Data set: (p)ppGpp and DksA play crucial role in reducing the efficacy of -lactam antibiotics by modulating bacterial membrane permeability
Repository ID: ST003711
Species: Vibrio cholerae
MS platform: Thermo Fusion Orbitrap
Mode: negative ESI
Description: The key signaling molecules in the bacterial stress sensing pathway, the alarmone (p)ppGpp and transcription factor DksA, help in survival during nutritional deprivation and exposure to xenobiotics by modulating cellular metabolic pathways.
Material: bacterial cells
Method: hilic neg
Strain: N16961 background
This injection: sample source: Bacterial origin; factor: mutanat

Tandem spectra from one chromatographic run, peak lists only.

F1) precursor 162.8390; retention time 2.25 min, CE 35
[59.0134, 15] / [61.9880, 15] / [68.0071, 9] / [75.0701, 10] / [162.8385, 100]

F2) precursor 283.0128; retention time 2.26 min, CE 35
[61.9881, 10] / [78.0346, 10] / [122.0243, 100] / [157.9645, 2] / [160.8417, 41] / [199.0713, 2] / [203.9067, 10] / [212.1758, 2] / [215.0908, 2] / [221.9609, 2] / [247.8966, 10] / [254.0959, 2]

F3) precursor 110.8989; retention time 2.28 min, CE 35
[56.0439, 6] / [58.0524, 6] / [60.0420, 8] / [66.9898, 7] / [67.9579, 6] / [69.0221, 9] / [80.9649, 100]

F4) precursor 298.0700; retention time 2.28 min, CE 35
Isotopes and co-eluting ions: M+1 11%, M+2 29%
[57.9946, 90] / [166.8335, 80] / [183.0114, 94] / [228.0278, 99] / [236.0391, 96] / [280.1755, 100]

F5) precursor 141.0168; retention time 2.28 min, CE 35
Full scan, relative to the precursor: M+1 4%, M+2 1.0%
[56.4087, 1] / [59.0135, 100]

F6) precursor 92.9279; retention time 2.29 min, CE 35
[55.3419, 51] / [55.4844, 52] / [57.3844, 53] / [59.0135, 84] / [65.0140, 100] / [69.3340, 51] / [80.3102, 49] / [81.7270, 59]

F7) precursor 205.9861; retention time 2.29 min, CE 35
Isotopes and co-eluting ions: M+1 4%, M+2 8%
[51.9528, 5] / [78.0344, 9] / [98.0102, 5] / [122.0244, 100]

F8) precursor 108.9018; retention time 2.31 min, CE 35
[54.7632, 100] / [61.1932, 97] / [62.3260, 90] / [67.7587, 95] / [70.5782, 81] / [82.8387, 93] / [96.2425, 93]

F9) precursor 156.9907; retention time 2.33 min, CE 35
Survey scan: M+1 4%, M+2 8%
[59.0135, 100]

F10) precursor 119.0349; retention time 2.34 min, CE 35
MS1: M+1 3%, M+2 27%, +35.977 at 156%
[59.0135, 100]

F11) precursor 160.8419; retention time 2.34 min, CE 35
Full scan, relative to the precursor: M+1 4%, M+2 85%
[59.0133, 32] / [71.0133, 36] / [87.0083, 21] / [99.0082, 40] / [116.9282, 12] / [160.8416, 100]

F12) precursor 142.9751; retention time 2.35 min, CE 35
[59.0135, 100] / [100.1210, 1] / [100.8960, 1] / [131.1471, 1]

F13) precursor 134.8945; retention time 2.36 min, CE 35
[65.0142, 25] / [66.0094, 10] / [92.0251, 100] / [99.9255, 8] / [106.0281, 2] / [107.0360, 4] / [133.0153, 2] / [134.8943, 16]

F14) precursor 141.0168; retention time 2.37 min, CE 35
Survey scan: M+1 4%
[59.0135, 100] / [104.5583, 1]

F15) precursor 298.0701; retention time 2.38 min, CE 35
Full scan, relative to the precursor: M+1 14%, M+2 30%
[52.0286, 38] / [53.0679, 33] / [69.0222, 33] / [92.9274, 56] / [104.0645, 41] / [108.9013, 100] / [193.2494, 35] / [229.2301, 39]

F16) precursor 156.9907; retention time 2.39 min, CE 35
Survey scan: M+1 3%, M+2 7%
[59.0135, 100]

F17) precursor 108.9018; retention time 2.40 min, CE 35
[72.1423, 80] / [74.3999, 84] / [74.8866, 82] / [83.1513, 92] / [85.4124, 88] / [87.9135, 81] / [88.7441, 86] / [92.0337, 100] / [92.5516, 78] / [97.1444, 92]

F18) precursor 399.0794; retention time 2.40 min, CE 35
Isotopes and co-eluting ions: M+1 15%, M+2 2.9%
[111.0196, 100] / [112.0229, 2] / [155.0094, 47]

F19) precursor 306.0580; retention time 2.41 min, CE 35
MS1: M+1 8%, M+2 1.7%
[61.9881, 100] / [94.9248, 5] / [96.9215, 2] / [135.0307, 5]

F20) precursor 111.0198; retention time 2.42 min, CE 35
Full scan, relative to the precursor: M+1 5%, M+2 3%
[65.9388, 10] / [111.0196, 100]

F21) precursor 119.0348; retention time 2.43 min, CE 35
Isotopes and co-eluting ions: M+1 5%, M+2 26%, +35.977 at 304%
[59.0136, 100]

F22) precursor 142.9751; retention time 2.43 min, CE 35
[59.0135, 100] / [61.9247, 2] / [89.9507, 2] / [110.9333, 2]

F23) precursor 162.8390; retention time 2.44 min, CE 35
[50.9933, 13] / [51.0107, 11] / [62.0677, 11] / [89.0240, 88] / [96.0402, 12] / [148.8767, 11] / [162.8385, 100]

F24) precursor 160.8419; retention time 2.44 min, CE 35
[51.0129, 13] / [59.0134, 32] / [60.0168, 17] / [71.0134, 23] / [87.0083, 26] / [99.0081, 15] / [113.8732, 13] / [149.9784, 15] / [149.9958, 14] / [150.0053, 23] / [150.0143, 13] / [151.1449, 15] / [160.8417, 100]

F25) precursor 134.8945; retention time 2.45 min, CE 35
[65.0142, 25] / [66.0094, 9] / [92.0251, 100] / [99.9255, 1] / [106.0281, 2] / [107.0359, 2] / [133.0152, 3] / [134.8943, 3]

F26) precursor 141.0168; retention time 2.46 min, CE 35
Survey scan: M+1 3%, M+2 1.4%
[59.0135, 100] / [72.2642, 1] / [122.7564, 1]

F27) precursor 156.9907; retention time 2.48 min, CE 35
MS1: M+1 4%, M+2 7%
[59.0135, 100]

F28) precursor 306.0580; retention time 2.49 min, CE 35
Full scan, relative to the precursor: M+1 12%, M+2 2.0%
[61.9881, 100] / [94.9248, 3] / [135.0308, 3]

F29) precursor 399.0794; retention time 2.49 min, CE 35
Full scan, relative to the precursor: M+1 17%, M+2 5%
[86.9343, 1] / [111.0196, 100] / [112.0229, 2] / [138.9943, 1] / [155.0094, 52] / [194.9473, 1]

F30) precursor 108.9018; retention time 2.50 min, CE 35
[52.8986, 85] / [54.1725, 85] / [64.4652, 97] / [69.4652, 88] / [79.8331, 91] / [92.6373, 91] / [95.1548, 100] / [103.6645, 90]

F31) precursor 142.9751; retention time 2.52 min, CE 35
[50.0217, 1] / [50.9795, 1] / [59.0135, 100] / [64.9644, 1] / [70.9908, 1] / [72.9547, 1] / [76.9877, 1]

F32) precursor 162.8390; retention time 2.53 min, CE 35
[51.1608, 8] / [55.7033, 8] / [63.1941, 9] / [63.6658, 7] / [75.6138, 8] / [75.8627, 8] / [89.0240, 100] / [112.4582, 8] / [127.4810, 7] / [129.0905, 8] / [162.8387, 52]

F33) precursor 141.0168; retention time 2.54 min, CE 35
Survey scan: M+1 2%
[59.0135, 100] / [81.2005, 1]

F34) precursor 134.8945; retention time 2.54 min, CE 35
[65.0142, 25] / [66.0094, 9] / [92.0251, 100] / [99.9255, 1] / [106.0281, 2] / [107.0360, 2] / [133.0152, 3] / [134.8942, 2]

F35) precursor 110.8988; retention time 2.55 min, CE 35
[53.1161, 94] / [54.7429, 87] / [57.4125, 91] / [58.4413, 82] / [61.5335, 78] / [63.8567, 82] / [65.7743, 94] / [68.5429, 100] / [90.8368, 98] / [100.5786, 94]

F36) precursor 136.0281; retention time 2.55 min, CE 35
[61.9879, 4] / [65.0142, 27] / [66.0094, 11] / [66.0175, 7] / [67.0127, 1] / [92.0251, 100] / [93.0221, 8] / [93.0284, 34] / [106.0278, 1] / [133.0155, 2] / [136.0278, 6]

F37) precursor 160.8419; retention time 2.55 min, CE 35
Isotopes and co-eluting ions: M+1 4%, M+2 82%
[59.0134, 56] / [71.0134, 29] / [71.0322, 21] / [87.0081, 68] / [138.1304, 20] / [160.8418, 100]

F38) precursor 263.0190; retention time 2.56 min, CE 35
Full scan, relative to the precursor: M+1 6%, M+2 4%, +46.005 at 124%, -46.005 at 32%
[89.0239, 6] / [92.0251, 32] / [135.0308, 100] / [206.2635, 6]

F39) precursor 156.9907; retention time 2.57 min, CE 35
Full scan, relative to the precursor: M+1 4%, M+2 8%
[59.0135, 100]

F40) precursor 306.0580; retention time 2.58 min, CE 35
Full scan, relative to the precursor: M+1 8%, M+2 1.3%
[61.9880, 100] / [94.9249, 2] / [135.0308, 2]
